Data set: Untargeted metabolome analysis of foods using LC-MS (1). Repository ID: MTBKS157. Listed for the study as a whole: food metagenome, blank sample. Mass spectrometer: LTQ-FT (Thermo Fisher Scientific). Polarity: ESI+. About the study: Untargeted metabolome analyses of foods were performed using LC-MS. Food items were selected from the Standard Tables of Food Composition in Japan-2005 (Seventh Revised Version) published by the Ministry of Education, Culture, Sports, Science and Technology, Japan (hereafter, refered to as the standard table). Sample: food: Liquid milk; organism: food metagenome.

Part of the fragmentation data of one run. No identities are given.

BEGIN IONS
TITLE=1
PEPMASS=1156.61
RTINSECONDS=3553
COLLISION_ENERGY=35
1107.646 100
1138.688 56
731.491 49
1094.770 38
663.246 21
462.209 17
END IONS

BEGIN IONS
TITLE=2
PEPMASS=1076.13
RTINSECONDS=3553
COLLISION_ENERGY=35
1053.302 100
1054.611 93
930.633 45
719.124 37
990.619 37
986.915 24
792.302 19
742.231 19
504.082 18
1059.306 18
END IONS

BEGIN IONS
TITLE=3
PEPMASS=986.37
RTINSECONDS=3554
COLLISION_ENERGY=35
964.930 100
947.345 48
785.828 44
900.028 41
933.427 37
946.226 37
754.776 35
748.109 34
626.040 27
742.331 26
END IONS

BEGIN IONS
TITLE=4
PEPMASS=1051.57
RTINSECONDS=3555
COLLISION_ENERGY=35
1005.073 100
752.248 78
952.237 64
1029.737 50
1033.903 22
564.602 19
888.969 18
1014.433 14
1033.287 9
END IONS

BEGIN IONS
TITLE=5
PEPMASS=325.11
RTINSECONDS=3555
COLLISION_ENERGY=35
268.127 100
269.232 60
288.817 14
307.146 8
271.130 3
162.900 3
212.096 2
289.807 2
247.141 2
213.155 1
END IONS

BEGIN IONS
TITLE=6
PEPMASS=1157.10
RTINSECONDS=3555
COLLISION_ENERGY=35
1135.038 100
1101.908 64
1090.171 31
1131.668 31
1089.035 22
1102.632 21
893.725 21
955.083 19
1132.350 18
946.617 16
END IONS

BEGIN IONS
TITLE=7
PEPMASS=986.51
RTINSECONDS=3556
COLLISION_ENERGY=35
969.725 100
968.794 32
900.024 28
965.522 25
892.524 21
457.125 8
432.507 6
924.937 4
743.093 4
942.499 3
END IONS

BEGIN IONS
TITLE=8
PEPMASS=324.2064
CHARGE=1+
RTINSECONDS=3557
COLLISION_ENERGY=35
268.170 100
212.225 2
END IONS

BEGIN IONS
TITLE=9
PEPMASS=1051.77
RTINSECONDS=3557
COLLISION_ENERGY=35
997.170 100
1037.000 47
1033.656 21
1023.682 16
1044.259 16
988.067 14
892.388 14
441.473 10
994.916 7
894.414 6
END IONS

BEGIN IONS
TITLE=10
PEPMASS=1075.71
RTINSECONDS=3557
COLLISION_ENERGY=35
898.678 100
977.607 69
787.278 66
353.487 62
END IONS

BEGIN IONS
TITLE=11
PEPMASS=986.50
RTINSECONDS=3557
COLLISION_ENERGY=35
969.390 100
970.512 76
956.685 56
971.416 41
939.875 34
941.344 30
965.891 29
949.206 29
900.873 21
966.755 20
END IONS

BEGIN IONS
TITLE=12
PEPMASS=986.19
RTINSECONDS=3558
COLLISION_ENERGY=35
965.947 100
969.490 51
970.498 48
883.833 28
941.352 24
754.064 19
944.440 18
918.583 16
867.534 14
897.240 14
END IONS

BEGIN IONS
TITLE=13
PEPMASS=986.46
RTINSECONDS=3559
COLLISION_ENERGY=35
968.158 100
965.768 42
962.947 36
917.352 35
845.717 32
918.502 29
748.750 28
966.419 27
969.016 23
949.459 21
END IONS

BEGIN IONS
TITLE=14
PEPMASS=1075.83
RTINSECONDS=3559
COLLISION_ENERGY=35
1037.187 100
1029.390 58
742.396 43
992.230 41
1020.773 36
973.773 28
839.306 12
1031.214 10
1047.570 7
992.997 4
END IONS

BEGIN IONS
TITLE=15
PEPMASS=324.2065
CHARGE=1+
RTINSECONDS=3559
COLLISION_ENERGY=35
268.157 100
212.139 3
END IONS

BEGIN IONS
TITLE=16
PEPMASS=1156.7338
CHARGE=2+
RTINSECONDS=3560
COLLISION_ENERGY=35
1984.919 100
1965.743 48
1963.293 18
1980.473 16
1998.372 14
1920.881 12
1953.926 12
1910.372 11
1968.891 9
1991.212 9
END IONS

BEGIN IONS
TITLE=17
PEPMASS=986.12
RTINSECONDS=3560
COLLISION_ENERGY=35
965.835 100
969.168 74
831.088 60
967.479 57
633.036 32
742.992 29
864.887 27
886.735 19
964.713 15
828.663 11
END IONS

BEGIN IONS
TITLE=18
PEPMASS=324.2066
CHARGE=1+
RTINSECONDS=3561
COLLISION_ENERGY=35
268.226 100
212.086 4
END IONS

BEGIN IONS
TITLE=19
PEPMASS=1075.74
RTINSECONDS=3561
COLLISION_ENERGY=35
993.186 100
799.424 74
1039.737 45
1014.867 43
1031.979 42
625.324 33
1001.263 31
943.505 9
END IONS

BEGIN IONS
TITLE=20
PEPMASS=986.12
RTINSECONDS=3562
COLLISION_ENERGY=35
865.273 100
969.304 86
955.751 84
953.733 68
748.681 43
897.845 42
774.967 41
863.778 41
896.975 39
788.441 38
END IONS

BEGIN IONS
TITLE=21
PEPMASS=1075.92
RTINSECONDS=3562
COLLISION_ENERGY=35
1039.804 100
825.649 45
1007.533 41
748.147 41
1006.451 37
754.990 37
719.458 35
1030.562 31
787.532 26
1008.887 25
END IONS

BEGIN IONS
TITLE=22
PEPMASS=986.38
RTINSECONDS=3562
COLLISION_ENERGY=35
965.555 100
941.535 89
969.611 66
847.004 51
854.398 46
970.641 37
859.955 35
755.068 32
850.082 31
942.262 25
END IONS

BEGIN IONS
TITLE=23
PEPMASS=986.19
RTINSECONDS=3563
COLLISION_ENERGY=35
895.377 100
941.775 59
882.204 57
624.252 55
959.824 53
958.861 51
902.617 51
742.206 51
437.959 48
495.394 47
END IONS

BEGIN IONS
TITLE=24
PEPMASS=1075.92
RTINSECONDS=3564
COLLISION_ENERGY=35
1054.656 100
1056.442 57
1060.947 23
754.198 16
1047.796 13
1070.980 10
624.916 8
1040.642 5
898.287 5
1034.743 5
END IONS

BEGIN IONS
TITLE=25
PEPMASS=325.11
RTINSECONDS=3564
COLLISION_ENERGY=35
268.134 100
269.156 57
307.202 12
288.734 12
212.199 5
290.214 3
271.159 3
258.730 2
162.934 2
213.009 2
END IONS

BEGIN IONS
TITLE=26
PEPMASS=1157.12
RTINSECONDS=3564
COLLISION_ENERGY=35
1133.878 100
1119.102 62
1030.404 61
1083.869 57
960.177 52
1134.979 27
649.644 24
1014.123 24
441.255 17
1094.220 16
END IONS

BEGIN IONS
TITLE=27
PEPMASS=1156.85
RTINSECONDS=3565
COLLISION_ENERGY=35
1130.433 100
1023.555 65
1086.660 21
670.465 21
617.371 12
409.253 8
1076.505 5
742.534 4
END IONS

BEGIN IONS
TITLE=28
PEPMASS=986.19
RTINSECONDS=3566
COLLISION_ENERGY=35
969.580 100
968.461 77
965.788 59
956.264 51
724.978 44
891.674 31
791.893 31
879.482 23
625.038 22
861.366 21
END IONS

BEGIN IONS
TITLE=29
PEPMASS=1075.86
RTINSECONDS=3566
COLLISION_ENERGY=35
475.487 100
786.110 81
379.384 26
554.453 18
END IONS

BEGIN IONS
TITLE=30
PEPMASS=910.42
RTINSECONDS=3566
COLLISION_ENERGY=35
892.376 100
771.358 46
759.321 24
873.810 16
865.650 16
851.265 13
441.499 9
667.653 7
871.644 5
907.772 5
END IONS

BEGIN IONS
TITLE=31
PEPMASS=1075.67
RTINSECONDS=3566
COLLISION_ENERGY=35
1055.371 100
909.195 48
1025.552 26
1039.050 17
1018.532 15
1023.590 14
1056.036 13
781.745 8
END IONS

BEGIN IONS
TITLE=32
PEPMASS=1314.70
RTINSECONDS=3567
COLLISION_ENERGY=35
1238.510 100
1077.854 41
995.562 36
665.198 25
1282.729 20
1168.848 8
END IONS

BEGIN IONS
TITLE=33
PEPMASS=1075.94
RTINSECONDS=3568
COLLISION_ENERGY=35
655.889 100
965.793 86
642.695 38
973.910 37
344.383 19
END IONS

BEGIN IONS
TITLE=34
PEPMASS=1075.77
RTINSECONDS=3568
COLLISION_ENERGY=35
1011.047 100
567.656 63
1031.196 61
898.764 48
787.175 47
1012.145 47
865.576 35
899.825 35
568.475 23
441.199 17
END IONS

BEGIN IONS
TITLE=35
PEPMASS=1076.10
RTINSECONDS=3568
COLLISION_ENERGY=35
1037.452 100
780.137 54
1044.420 48
755.236 44
972.436 35
863.881 28
990.643 27
1041.537 27
512.278 18
1020.984 16
END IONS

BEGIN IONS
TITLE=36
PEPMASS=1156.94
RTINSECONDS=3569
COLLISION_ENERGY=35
1116.805 100
723.115 88
392.731 82
1140.059 56
504.989 49
320.007 32
825.230 20
END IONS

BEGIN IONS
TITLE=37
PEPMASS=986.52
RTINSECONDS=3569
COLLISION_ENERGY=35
966.827 100
942.830 86
937.217 45
695.634 45
792.545 39
965.486 33
589.971 31
826.108 30
725.429 30
856.377 24
END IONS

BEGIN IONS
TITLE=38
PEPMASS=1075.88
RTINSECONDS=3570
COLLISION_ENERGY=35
1036.845 100
803.887 11
END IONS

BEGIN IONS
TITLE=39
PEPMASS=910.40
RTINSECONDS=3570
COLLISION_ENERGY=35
865.285 100
624.216 38
879.712 13
758.319 9
713.563 8
END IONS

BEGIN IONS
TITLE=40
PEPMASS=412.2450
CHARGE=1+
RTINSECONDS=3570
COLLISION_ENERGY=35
394.269 100
184.020 24
363.216 2
325.335 1
END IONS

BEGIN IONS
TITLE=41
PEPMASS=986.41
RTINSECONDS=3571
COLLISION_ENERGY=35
969.720 100
965.888 74
959.724 60
836.825 39
547.784 37
749.028 33
745.334 33
755.256 32
852.429 28
886.882 26
END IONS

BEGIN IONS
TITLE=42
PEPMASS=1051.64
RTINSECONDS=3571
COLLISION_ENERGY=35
1022.298 100
1020.459 41
1006.007 38
569.557 20
661.460 16
840.388 14
END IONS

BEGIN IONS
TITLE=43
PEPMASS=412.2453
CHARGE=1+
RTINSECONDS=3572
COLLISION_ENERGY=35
394.324 100
184.131 25
206.014 2
370.323 2
321.200 1
371.302 1
395.113 1
363.338 1
END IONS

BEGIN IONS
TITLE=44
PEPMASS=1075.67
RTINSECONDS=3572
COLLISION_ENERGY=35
1032.861 100
1039.511 46
991.324 32
990.705 22
889.405 16
754.087 15
857.327 10
994.710 6
872.377 6
892.523 5
END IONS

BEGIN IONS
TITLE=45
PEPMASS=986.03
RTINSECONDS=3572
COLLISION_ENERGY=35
792.149 100
963.218 99
942.072 74
742.339 47
840.804 41
489.691 38
877.749 34
943.152 33
754.333 30
682.921 25
END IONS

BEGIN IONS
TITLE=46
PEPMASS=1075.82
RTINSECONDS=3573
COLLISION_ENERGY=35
1055.011 100
1053.183 65
844.660 37
725.355 29
584.304 20
1054.404 15
972.378 14
933.783 11
959.227 11
493.875 8
END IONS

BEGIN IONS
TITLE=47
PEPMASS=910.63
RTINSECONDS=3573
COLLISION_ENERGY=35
870.372 100
847.793 64
528.073 52
654.508 49
719.724 42
884.676 37
366.794 37
823.331 30
864.401 23
722.444 19
END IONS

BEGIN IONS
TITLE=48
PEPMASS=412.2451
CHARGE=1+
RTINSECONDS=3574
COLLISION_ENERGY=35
394.287 100
183.996 28
END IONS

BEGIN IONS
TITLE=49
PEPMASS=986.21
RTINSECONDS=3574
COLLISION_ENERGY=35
964.221 100
881.712 80
884.115 67
941.363 58
548.364 55
969.904 54
726.867 43
971.114 42
855.922 42
887.739 40
END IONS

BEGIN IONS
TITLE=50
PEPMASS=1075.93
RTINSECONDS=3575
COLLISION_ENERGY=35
857.898 100
548.562 91
995.778 72
957.397 70
935.205 64
720.576 57
729.417 38
781.433 37
1047.988 25
587.286 25
END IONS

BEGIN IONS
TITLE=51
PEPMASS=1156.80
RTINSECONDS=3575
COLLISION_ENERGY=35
1106.575 100
1110.100 40
381.756 33
END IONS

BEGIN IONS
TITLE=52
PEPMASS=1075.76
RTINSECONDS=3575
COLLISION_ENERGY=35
1058.554 100
1057.688 55
546.503 19
1041.537 10
626.646 7
725.033 7
919.292 7
341.207 6
END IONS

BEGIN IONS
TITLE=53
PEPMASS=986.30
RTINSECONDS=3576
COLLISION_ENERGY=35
964.183 100
940.942 76
870.464 46
653.544 26
966.218 22
940.142 21
754.258 18
720.435 12
879.583 12
730.996 8
END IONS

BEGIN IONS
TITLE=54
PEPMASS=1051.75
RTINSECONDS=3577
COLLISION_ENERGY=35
980.779 100
862.264 88
978.545 72
970.312 66
681.049 63
963.790 58
1045.062 49
972.201 49
415.856 24
837.478 24
END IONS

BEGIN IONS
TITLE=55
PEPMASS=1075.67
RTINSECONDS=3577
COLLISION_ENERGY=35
1012.827 100
742.411 38
1034.725 11
1014.518 10
386.743 6
905.741 6
END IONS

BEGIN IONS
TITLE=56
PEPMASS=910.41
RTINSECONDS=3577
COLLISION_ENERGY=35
893.593 100
890.008 75
894.544 53
884.522 49
861.548 32
868.533 28
593.410 22
682.344 21
843.690 18
572.464 17
END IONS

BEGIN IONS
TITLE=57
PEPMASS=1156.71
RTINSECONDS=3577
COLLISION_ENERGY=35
1120.939 100
1122.647 50
1007.466 43
832.087 24
1013.953 13
936.551 7
626.392 6
601.521 5
1117.916 4
END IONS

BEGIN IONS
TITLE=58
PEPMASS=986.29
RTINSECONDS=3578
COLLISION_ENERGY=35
965.532 100
966.146 20
792.423 18
868.406 14
605.768 11
887.796 9
711.437 9
571.464 8
968.949 8
968.053 8
END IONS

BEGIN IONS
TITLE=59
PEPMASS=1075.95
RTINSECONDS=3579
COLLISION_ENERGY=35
1042.870 100
1014.771 72
915.036 22
1054.375 21
958.320 21
489.456 15
633.134 15
548.500 9
891.325 8
1007.907 5
END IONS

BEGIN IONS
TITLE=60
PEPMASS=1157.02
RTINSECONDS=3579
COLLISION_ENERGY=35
1022.810 100
1098.254 73
1139.968 28
802.643 12
END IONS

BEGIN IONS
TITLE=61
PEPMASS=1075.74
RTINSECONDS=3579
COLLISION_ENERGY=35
1021.928 100
917.059 53
852.110 21
577.214 10
END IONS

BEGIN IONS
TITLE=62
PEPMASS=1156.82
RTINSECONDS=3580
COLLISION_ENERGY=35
1127.719 100
1095.673 20
609.775 17
847.144 13
521.440 12
742.462 6
END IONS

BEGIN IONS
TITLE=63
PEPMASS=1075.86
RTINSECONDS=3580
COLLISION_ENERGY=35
754.375 100
1052.417 61
720.749 45
958.183 40
943.241 34
742.544 26
822.912 21
850.994 20
END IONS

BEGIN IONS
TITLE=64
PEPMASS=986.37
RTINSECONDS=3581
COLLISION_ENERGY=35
529.222 100
653.547 92
940.697 90
787.781 90
871.053 80
826.880 53
584.317 52
941.362 52
970.958 44
969.635 41
END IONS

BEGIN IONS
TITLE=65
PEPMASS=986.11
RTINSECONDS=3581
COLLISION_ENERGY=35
938.280 100
884.471 58
924.229 48
791.989 46
864.532 39
956.497 28
614.573 26
731.520 26
929.123 21
887.903 20
END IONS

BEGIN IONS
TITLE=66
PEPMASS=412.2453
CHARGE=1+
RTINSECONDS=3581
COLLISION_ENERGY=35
395.317 100
183.982 19
394.464 18
185.098 6
325.281 3
381.321 2
301.210 2
285.208 2
163.945 2
377.316 2
END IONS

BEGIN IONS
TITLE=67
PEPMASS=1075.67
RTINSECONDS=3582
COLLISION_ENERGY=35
1050.928 100
1067.413 62
311.039 40
1023.672 28
421.470 28
585.772 25
469.124 16
1038.697 13
END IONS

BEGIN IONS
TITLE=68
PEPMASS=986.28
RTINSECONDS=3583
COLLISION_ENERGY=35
965.966 100
969.314 60
962.107 52
950.861 43
754.093 41
594.214 38
966.828 36
959.512 35
725.622 28
863.264 27
END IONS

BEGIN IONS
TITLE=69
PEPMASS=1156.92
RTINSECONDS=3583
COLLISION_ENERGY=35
1094.602 100
1144.824 84
1082.686 60
1070.267 50
979.382 33
1001.828 16
END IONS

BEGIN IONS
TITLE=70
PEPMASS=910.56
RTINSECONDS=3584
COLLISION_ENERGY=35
891.310 100
785.743 50
892.125 37
653.653 26
844.207 26
575.343 22
899.649 20
856.026 20
624.138 17
839.424 14
END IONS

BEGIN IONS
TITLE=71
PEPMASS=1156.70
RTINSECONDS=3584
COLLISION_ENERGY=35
1121.115 100
1035.784 51
819.237 36
986.013 28
1078.604 13
483.353 11
END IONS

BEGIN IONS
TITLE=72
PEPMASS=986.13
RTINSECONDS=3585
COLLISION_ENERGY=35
950.486 100
965.583 78
969.429 64
826.197 45
960.022 28
938.172 20
755.418 19
949.465 19
496.042 16
832.068 15
END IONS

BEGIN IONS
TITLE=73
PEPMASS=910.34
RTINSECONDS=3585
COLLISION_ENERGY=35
891.330 100
759.675 59
761.839 18
864.844 11
868.146 11
863.283 11
742.393 9
871.097 6
849.531 4
402.349 3
END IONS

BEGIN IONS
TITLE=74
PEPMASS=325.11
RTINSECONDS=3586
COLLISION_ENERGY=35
268.159 100
269.252 53
307.112 13
289.036 9
271.142 3
258.925 3
212.151 2
288.317 2
283.857 1
END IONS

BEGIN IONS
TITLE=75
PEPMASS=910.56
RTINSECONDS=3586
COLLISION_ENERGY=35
889.183 100
837.629 60
754.602 60
855.295 47
828.553 30
634.100 30
883.610 23
890.378 23
748.926 22
633.060 11
END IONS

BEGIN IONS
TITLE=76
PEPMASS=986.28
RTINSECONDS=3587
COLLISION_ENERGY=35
969.568 100
965.390 44
958.782 40
943.169 35
958.135 32
917.972 30
923.757 28
975.201 27
849.363 25
963.692 22
END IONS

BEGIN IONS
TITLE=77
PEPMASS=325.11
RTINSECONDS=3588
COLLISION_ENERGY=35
268.213 100
269.173 43
288.894 12
307.108 8
213.183 3
212.014 3
271.071 2
265.331 2
223.031 1
163.097 1
END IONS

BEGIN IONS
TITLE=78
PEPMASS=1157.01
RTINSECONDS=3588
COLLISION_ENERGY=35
1135.467 100
536.283 33
537.337 18
600.908 17
1048.308 7
END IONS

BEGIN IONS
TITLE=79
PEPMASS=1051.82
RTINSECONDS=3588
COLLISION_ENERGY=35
978.531 100
921.121 47
912.627 33
954.579 31
1013.077 19
741.483 14
1012.139 8
825.585 4
END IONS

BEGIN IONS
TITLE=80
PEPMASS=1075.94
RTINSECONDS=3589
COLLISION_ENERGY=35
1033.557 100
595.349 94
1054.630 80
754.350 72
909.199 60
1015.076 56
898.869 45
864.246 41
720.814 31
1043.109 29
END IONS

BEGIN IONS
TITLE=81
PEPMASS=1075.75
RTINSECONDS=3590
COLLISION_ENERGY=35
1058.303 100
1066.199 36
588.380 23
499.512 19
1018.124 12
1046.802 8
END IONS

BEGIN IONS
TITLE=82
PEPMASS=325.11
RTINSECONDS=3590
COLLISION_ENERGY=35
268.137 100
269.210 77
307.175 18
288.972 16
258.967 5
271.136 2
213.155 2
283.269 1
184.005 1
265.222 1
END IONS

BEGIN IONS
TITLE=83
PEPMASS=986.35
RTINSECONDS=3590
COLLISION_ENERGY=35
960.533 100
941.510 84
969.778 53
965.654 30
848.982 26
673.122 21
760.339 21
946.521 17
974.396 16
682.626 16
END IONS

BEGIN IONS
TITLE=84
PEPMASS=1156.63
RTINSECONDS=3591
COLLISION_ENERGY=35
1124.745 100
1110.454 98
828.472 78
1096.486 71
859.562 57
716.494 35
623.620 34
END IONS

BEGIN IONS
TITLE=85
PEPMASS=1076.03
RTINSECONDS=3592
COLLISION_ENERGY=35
792.208 100
985.907 68
1011.007 45
890.937 41
754.755 26
421.455 23
719.509 22
1036.762 21
1008.111 19
898.959 17
END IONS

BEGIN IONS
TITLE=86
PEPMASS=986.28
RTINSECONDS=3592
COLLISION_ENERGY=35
771.833 100
867.956 88
864.425 69
970.109 68
719.335 48
898.888 34
870.212 33
823.953 31
969.168 26
865.462 24
END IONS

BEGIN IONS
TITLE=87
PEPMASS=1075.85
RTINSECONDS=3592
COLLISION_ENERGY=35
1058.319 100
765.524 71
795.423 23
END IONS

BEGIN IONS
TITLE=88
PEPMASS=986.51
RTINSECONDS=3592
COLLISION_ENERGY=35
971.292 100
946.820 84
942.953 82
967.690 65
925.216 42
926.911 40
742.616 37
972.605 33
921.524 33
898.973 30
END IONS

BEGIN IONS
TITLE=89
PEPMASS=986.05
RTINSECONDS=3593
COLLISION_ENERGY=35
943.386 100
969.417 63
923.674 44
856.441 44
953.740 41
935.857 38
965.419 37
653.571 32
975.515 31
941.126 31
END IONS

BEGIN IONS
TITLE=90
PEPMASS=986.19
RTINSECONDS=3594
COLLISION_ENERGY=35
867.253 100
965.460 74
944.362 71
957.802 67
959.096 67
917.830 60
969.785 60
968.700 59
964.427 58
688.633 53
END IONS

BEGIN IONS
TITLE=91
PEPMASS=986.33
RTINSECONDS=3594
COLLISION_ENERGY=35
884.180 100
965.510 100
856.554 89
825.556 87
966.394 85
941.632 81
917.678 78
864.506 69
653.614 63
827.869 56
END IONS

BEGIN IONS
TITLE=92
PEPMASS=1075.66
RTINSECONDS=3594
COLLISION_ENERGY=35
991.306 100
948.466 38
977.447 36
937.058 27
995.871 16
END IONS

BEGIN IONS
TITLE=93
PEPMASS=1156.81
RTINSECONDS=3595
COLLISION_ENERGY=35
903.143 100
END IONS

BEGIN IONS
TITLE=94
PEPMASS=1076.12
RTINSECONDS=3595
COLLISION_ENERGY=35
1028.706 100
1040.819 75
754.760 57
1034.999 24
END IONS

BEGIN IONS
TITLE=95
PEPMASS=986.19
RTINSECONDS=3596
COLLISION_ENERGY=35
965.785 100
941.601 68
966.877 35
856.745 34
908.350 33
786.958 31
933.434 28
896.551 25
678.400 22
909.464 21
END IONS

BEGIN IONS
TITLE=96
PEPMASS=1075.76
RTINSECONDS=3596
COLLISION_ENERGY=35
947.571 100
922.289 68
665.947 56
875.137 56
721.646 41
990.830 36
END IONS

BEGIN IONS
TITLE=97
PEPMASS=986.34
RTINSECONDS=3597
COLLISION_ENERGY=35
867.983 100
941.912 80
966.506 22
968.587 21
978.708 13
948.900 11
808.906 9
460.190 9
911.930 5
END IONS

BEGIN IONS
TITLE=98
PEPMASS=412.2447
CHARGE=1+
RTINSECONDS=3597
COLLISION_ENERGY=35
394.279 100
184.106 24
370.309 2
352.282 2
END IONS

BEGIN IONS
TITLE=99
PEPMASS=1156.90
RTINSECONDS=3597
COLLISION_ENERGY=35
853.312 100
1055.264 93
1053.390 67
END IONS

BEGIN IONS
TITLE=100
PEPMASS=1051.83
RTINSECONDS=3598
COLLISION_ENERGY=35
931.589 100
758.281 79
711.961 64
1033.101 63
497.690 56
855.092 42
END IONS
